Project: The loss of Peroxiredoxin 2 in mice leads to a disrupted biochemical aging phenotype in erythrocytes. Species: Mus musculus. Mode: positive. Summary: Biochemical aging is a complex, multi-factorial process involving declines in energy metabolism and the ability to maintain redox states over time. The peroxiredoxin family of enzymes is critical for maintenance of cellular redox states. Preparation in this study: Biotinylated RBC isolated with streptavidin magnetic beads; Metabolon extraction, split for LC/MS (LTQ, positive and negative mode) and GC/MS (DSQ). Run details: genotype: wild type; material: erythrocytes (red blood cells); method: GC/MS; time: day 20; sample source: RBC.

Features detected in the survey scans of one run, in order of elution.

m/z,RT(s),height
291.5,884,5.9e4
339.1,884,2.1e5
226.6,884,1.4e5
266.5,884,1.3e5
252.5,884,1.0e5
293.2,884,8.2e4
225.2,884,6.8e4
414.7,885,6.2e4
431.6,885,6.3e4
188.9,885,6.3e4
161.5,885,9.4e4
72.1,886,1.4e5
429.3,886,1.9e5
78.2,886,9.2e4
69.4,886,8.3e4
106.7,886,5.9e4
292.9,886,6.0e4
205.3,887,1.9e5
313.1,887,8.3e4
328.0,887,1.3e5
399.1,887,7.8e4
181.0,887,7.6e4
203.3,887,7.4e4
266.1,887,7.4e4
323.1,888,6.4e4
324.0,888,6.0e4
401.2,888,1.0e5
251.1,888,1.0e5
339.4,888,7.6e4
280.4,888,1.0e5
97.1,888,9.8e4
354.3,888,8.6e4
134.2,888,8.5e4
329.8,888,7.2e4
328.8,889,1.0e5
222.1,889,6.1e4
357.2,889,6.6e4
266.7,889,1.6e5
313.1,889,7.3e4
197.2,890,8.9e4
